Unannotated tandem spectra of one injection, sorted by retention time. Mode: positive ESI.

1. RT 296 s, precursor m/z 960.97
strong (>30%): 76.98 214.17 289.19 313.15 427.89 434.22 454.14 455.25 529.24 747.69 760.91 780.17 781.78 793.43 808.17 831.71 845.64 849.77 866.78 874.92 884.70 904.91 907.74 916.67 922.01 960.99
medium (5-30%): 468.25 732.73 846.70 871.81 876.65 887.06 894.65 914.60 943.59 957.52

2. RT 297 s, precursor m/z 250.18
strong (>30%): 97.00 100.99 115.96 115.97 129.05 134.94 135.90 158.92 161.07 162.94 164.92 168.93 173.93 177.91 178.94 188.04 191.94 192.94 198.86 200.95 204.89 204.94 213.45 213.94 230.93 234.95 237.16
medium (5-30%): 105.23 140.96 155.98 193.98 198.92 201.07 206.92 210.89 216.70

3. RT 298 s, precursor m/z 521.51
strong (>30%): 150.97 229.09 250.18 317.93 339.48 367.18 376.48 385.48 386.48 386.99 387.86 395.83 398.20 402.37 417.85 418.81 422.11 424.48 432.49 432.69 441.84 442.16 442.48 443.83 444.75 451.49 456.81 460.50 463.00 480.72 498.49 499.00 500.49 501.83 507.51 519.21

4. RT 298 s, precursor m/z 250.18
strong (>30%): 115.06 134.94 145.95 152.95 155.93 158.94 160.91 164.97 165.00 169.44 178.95 182.93 182.97 183.95 185.93 190.95 191.94 192.45 194.91 196.94 197.01 198.92 198.94 200.02 200.94 201.94 208.43 208.93 214.92 216.94 220.94 227.09 230.93 232.85 233.84 234.94

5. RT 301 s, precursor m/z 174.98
strong (>30%): 106.97 116.93 116.99 117.97 134.98 136.95 138.95 140.96 144.98 150.95 152.95 152.99 156.96 158.96 160.10 170.97 172.97 174.97
medium (5-30%): 122.95 128.07 131.05 134.94 135.01 158.98 159.22

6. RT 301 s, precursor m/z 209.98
strong (>30%): 84.96 97.96 100.94 104.96 106.96 109.93 115.97 116.95 120.95 122.95 124.97 133.98 134.94 138.96 139.00 140.96 142.98 143.49 145.96 152.96 156.98 158.98 160.96 161.96 163.47 168.92 168.97 174.97 176.98 178.07 181.03 184.48 189.91 190.86 193.04 194.91

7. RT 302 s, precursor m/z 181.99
strong (>30%): 65.30 88.95 97.96 101.95 106.97 115.97 116.93 124.95 132.08 133.98 134.94 135.97 136.94 140.96 142.99 152.49 152.95 153.03 158.97 159.97 180.00
medium (5-30%): 121.95 122.95 126.97 129.93 136.01 138.96 140.03 148.98 150.96 163.94 169.97 170.96 174.99 176.98 182.08

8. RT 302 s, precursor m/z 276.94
strong (>30%): 100.99 116.93 134.58 134.94 149.02 152.62 152.95 157.02 158.94 176.93 177.91 180.95 183.91 198.94 199.92 200.94 210.93 212.91 215.92 218.94 219.94 222.43 222.93 226.89 228.53 230.93 234.95 236.95 239.43 239.94 240.94 248.94 251.94 254.96 257.97 269.93

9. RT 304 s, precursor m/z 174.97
strong (>30%): 90.97 98.46 108.96 138.95 143.98 156.97 157.97 174.97
medium (5-30%): 98.81 98.96 111.98 115.97 116.22 116.93 120.94 122.95 123.02 124.66 135.01 137.94 139.95 140.96 145.86 158.97 160.10 166.96 168.92 171.27

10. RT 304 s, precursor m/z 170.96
strong (>30%): 98.00 107.46 115.05 115.97 124.98 127.00 127.95 133.98 134.94 142.98
medium (5-30%): 87.06 90.98 116.93 117.93 118.96 119.09 128.01 143.03 145.95 155.95 157.00 158.97 161.96

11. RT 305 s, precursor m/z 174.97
strong (>30%): 116.93 116.98 122.02 134.94 138.95 156.97 158.97 174.98
medium (5-30%): 93.07 94.79 97.99 107.97 112.96 119.96 120.79 122.95 133.99 140.96 144.00 157.96 160.99 161.12 163.96 166.12 167.01 169.06 170.90
weak (<5%): 139.96

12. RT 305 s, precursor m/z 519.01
strong (>30%): 129.99 317.10 330.47 362.89 376.09 386.83 395.48 414.88 416.85 419.36 424.13 424.48 441.08 442.49 451.51 493.02 498.50 507.45 507.49
medium (5-30%): 297.11 330.85 336.85 349.87 369.83 394.81 396.42 405.30 424.95 439.92 460.82 462.17 463.31 496.25 498.64 500.81 502.80

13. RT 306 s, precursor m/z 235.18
strong (>30%): 98.97 112.92 120.95 122.08 131.97 134.09 134.94 138.97 143.98 146.91 149.01 150.09 152.95 155.92 158.06 161.96 163.93 164.93 165.43 165.48 182.91 182.93 186.91 191.95 192.93 194.91 198.91 198.93 200.95 209.96 216.93 217.95 230.94 231.43 231.93 234.95

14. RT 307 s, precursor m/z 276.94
strong (>30%): 84.96 103.09 106.96 119.08 134.95 152.96 158.93 162.94 170.96 175.40 180.95 194.90 195.42 195.91 198.93 199.91 201.92 201.95 204.92 207.05 207.91 211.95 212.02 216.12 216.93 218.94 222.99 226.92 230.93 232.94 234.96 235.97 236.94 237.95 241.96 245.41

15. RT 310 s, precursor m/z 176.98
strong (>30%): 88.95 97.96 97.99 101.95 107.05 116.93 122.96 123.95 128.06 132.07 134.94 135.00 138.95 140.96 142.96 146.98 147.08 148.95 154.48 156.96 158.96 163.11 166.96 170.96 174.98 176.98
medium (5-30%): 99.23 106.06 110.46 118.96 122.95 130.06 175.00

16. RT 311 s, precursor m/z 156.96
strong (>30%): 88.95 97.95 116.93 118.97 120.95 124.97 125.47 125.97 133.98 134.94 138.95 140.83 140.96 142.99 143.49 148.96 152.95
medium (5-30%): 120.93

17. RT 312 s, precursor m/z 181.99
strong (>30%): 68.39 93.88 97.96 97.98 101.95 106.96 116.93 118.92 120.96 122.95 127.06 133.98 134.48 136.94 136.97 138.95 140.96 142.98 145.95 150.96 152.95 156.97 158.97 176.98
medium (5-30%): 97.99 115.97 128.97 137.10 141.23
weak (<5%): 128.48

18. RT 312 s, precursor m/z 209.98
strong (>30%): 88.96 97.96 115.97 116.93 117.07 119.44 122.00 122.94 132.93 133.00 133.98 134.48 134.95 138.96 140.96 143.94 150.95 156.98 160.97 161.96 163.96 167.08 168.96 176.98 178.91 187.92 189.02 194.91 195.09 195.91 197.95 202.13 203.00 203.04
medium (5-30%): 123.95 124.97

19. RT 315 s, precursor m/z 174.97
strong (>30%): 88.95 115.97 116.47 116.93 125.99 129.44 132.08 134.95 138.95 139.95 142.98 143.98 146.09 156.97 156.99 158.97 174.97
medium (5-30%): 122.95 140.64 157.79 169.89

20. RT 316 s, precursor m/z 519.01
strong (>30%): 139.00 175.13 380.51 389.85 395.47 404.50 424.49 428.33 430.91 451.50 457.07 474.84 479.16 480.00 498.50 499.02 500.82 507.49 507.96
medium (5-30%): 263.28 288.92 323.30 344.92 370.85 386.80 397.84 410.84 418.83 424.46 424.84 442.49 442.82 446.31 470.79 507.53 519.31

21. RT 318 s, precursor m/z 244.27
strong (>30%): 101.95 156.41 173.90 173.95 174.89 179.04 182.92 183.04 191.95 194.91 196.44 199.92 200.43 209.93 211.96 213.94 220.94 220.96 222.43 224.94 230.94 231.43 231.93 236.89 239.94 240.95
medium (5-30%): 131.96 137.64 138.02 195.94 203.90 207.94 214.94 229.92 233.93 236.94

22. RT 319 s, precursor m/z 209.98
strong (>30%): 124.97 133.98 140.96 158.97 176.98
medium (5-30%): 88.95 97.99 100.99 106.97 110.98 115.97 122.95 123.08 123.95 134.94 134.98 142.23 158.93 161.91 163.96 169.96 170.96 172.97 174.05 174.99 175.93 178.92 181.95 186.94 186.96 187.88 194.68 194.91 194.99 195.09 196.99

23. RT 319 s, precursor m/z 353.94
strong (>30%): 131.05 178.89 194.91 212.92 214.92 222.91 230.93 234.93 235.90 242.94 246.86 253.37 256.88 258.88 266.95 267.86 268.93 272.88 275.87 276.84 276.90 279.91 285.18 291.90 292.90 294.87 300.40 302.86 306.91 309.17 309.91 322.90 328.93 336.40 350.90 352.19

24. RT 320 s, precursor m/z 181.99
strong (>30%): 88.95 95.98 97.97 101.95 102.01 115.05 115.98 116.93 120.95 122.96 124.98 125.47 133.98 134.94 139.04 140.96 141.97 150.95 151.99 152.95 154.95 158.97 168.92 168.96 170.97 172.97 176.91 176.98 177.98
medium (5-30%): 125.81 176.04 178.18

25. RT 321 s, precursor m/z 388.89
strong (>30%): 131.08 149.01 149.03 167.04 231.44 234.89 242.92 254.88 260.91 263.92 266.95 271.92 283.89 284.87 292.25 294.90 300.92 307.41 311.88 318.88 320.36 320.89 323.22 325.15 327.89 328.88 329.90 330.42 332.86 334.88 338.90 352.89 353.87 361.25 367.86 373.90

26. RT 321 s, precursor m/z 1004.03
strong (>30%): 120.08 136.08 141.10 160.08 185.09 204.08 257.13 265.12 273.11 286.16 313.24 322.06 330.16 337.12 338.09 370.24 408.17 452.26 472.22 488.29 514.62 525.19 526.32 558.79 565.34 585.34 612.29 774.71 781.41 792.71 807.64 880.15 881.10 943.99 945.02 946.00

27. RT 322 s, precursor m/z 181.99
strong (>30%): 84.96 88.95 97.96 101.96 106.96 111.95 113.97 115.97 116.93 118.93 122.95 134.94 138.97 140.96 146.98 151.99 156.96 158.97 174.99 176.98
medium (5-30%): 91.06 99.93 100.93 112.96 120.94 120.95 133.07 135.94 139.93 150.96 151.95 152.96 154.98 160.94 170.96 174.95

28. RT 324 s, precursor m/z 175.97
strong (>30%): 95.95 98.10 116.93 119.22 120.95 122.95 132.92 133.01 134.10 134.94 138.96 140.95 145.96 150.95 153.97 156.96 157.96 159.06 170.96 175.97
medium (5-30%): 97.99 125.97 128.58

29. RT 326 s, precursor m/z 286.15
strong (>30%): 115.06 116.06 116.93 135.04 143.05 171.05 193.92 198.93 201.06 211.02 225.91 228.92 231.93 234.94 271.92
medium (5-30%): 97.99 118.07 136.05 136.99 137.06 144.06 148.90 159.04 178.91 196.92 202.95 207.95 208.96 211.95 216.89 221.93 224.89 229.11 234.86 262.92 280.94

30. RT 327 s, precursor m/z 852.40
strong (>30%): 437.19
medium (5-30%): 93.36 119.09 136.07 137.07 185.16 301.12 336.07 362.10 430.66 431.67 438.20 443.98 454.78 487.20 488.18 508.80 533.33 562.26 567.28 645.28 652.72 661.27 686.43 707.22 707.72 709.73 712.15 714.02 723.45 743.63 761.16 794.39 795.44 808.12 820.34

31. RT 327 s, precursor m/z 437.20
strong (>30%): 437.20
medium (5-30%): 120.09 217.80 244.91 261.91 262.92 270.88 279.89 295.22 300.41 306.90 310.17 312.92 315.85 320.38 323.34 324.48 324.57 324.90 328.87 337.89 338.39 339.37 344.90 351.87 356.89 362.29 367.70 368.89 371.43 372.34 379.34 379.83 384.87 387.90 414.18

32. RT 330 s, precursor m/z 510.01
strong (>30%): 191.59 236.91 277.90 288.91 325.18 335.24 345.00 352.87 370.89 371.88 385.36 385.86 388.90 389.27 390.19 390.90 400.87 418.36 426.33 432.85 436.33 444.41 447.82 471.28 507.35 510.25
medium (5-30%): 392.85 406.91 413.88 424.84 447.29 448.19 450.83 469.33 471.34 472.07

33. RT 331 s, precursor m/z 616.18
strong (>30%): 616.18
medium (5-30%): 496.31 507.06 557.17 614.19
weak (<5%): 165.10 184.07 233.17 311.19 314.17 410.47 426.84 428.83 432.16 437.18 437.84 450.76 458.81 460.90 472.81 477.74 485.78 486.80 509.09 520.83 539.84 544.17 552.56 555.15 556.17 557.24 558.18 574.81 601.12 616.41 616.45

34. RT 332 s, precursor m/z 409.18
strong (>30%): 131.97 153.03 180.96 198.91 206.90 224.91 233.42 271.49 274.90 280.40 281.89 289.86 292.90 294.91 296.87 300.86 306.86 310.91 313.89 316.85 320.54 320.90 321.20 329.89 332.87 334.86 335.86 347.88 350.86 366.87 368.89 370.89 374.84 390.84 409.17
medium (5-30%): 209.11

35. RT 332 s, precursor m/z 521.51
strong (>30%): 135.01 229.11 320.90 330.46 332.95 349.89 358.85 385.84 390.80 395.48 397.48 398.84 400.85 403.16 404.34 406.49 409.19 412.84 415.87 423.25 437.35 442.48 448.71 451.50 452.03 453.16 454.81 456.79 480.48 492.22 498.50 500.81 502.84 507.30 507.51 519.83

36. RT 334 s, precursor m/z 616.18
strong (>30%): 616.18
medium (5-30%): 557.17 558.18 614.19
weak (<5%): 110.07 139.01 156.09 214.90 355.67 358.87 387.95 392.92 393.92 397.70 401.24 422.86 431.36 437.20 438.80 476.81 479.33 485.31 499.75 501.21 502.82 510.02 517.80 527.79 528.80 540.72 542.28 549.42 555.15 606.41 612.15 614.23

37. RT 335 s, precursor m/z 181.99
strong (>30%): 52.16 87.91 95.97 97.97 97.99 101.95 102.96 112.95 113.96 115.97 116.93 117.93 118.92 122.95 126.96 133.98 134.95 135.49 138.95 140.96 141.96 142.99 145.02 148.11 148.97 150.95 158.97 160.00 162.91 173.47 176.98 181.99
medium (5-30%): 107.61 111.95 124.72 151.93

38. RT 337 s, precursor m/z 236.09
strong (>30%): 107.09 110.98 123.04 135.08
medium (5-30%): 87.02 98.98 102.02 105.07 112.99 114.03 119.08 124.99 125.04 128.99 132.04 132.54 136.08 140.06 140.99 141.54 142.05 150.05 152.95 159.00 161.10 163.57 169.04 172.57 186.02 200.92 200.94 205.03 211.00 222.94 227.06 233.06

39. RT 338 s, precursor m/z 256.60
strong (>30%): 107.09 110.98 135.08
medium (5-30%): 98.97 119.09 123.04 124.54 124.99 128.99 131.03 131.53 133.04 133.06 136.08 138.03 140.99 142.05 142.55 145.10 146.06 147.04 155.00 156.04 156.92 159.00 160.05 161.01 169.05 173.01 178.06 185.01 209.05 225.02 233.05 249.02 254.95

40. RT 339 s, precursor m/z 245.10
strong (>30%): 107.09 110.98 135.08
medium (5-30%): 96.02 98.97 103.05 105.03 105.07 114.03 119.09 124.99 126.03 128.99 133.01 135.04 136.99 137.55 140.05 140.99 141.04 147.04 149.05 150.05 154.05 159.00 169.94 171.00 172.06 179.00 181.07 185.01 191.03 194.91 203.02 209.05 233.05

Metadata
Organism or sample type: Homo sapiens
Mass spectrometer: maXis
Preparation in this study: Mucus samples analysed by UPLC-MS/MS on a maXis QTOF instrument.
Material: sinus mucus
Dataset: CF sinusitis samples
Keywords: cystic fibrosis, sinusitis, sputum
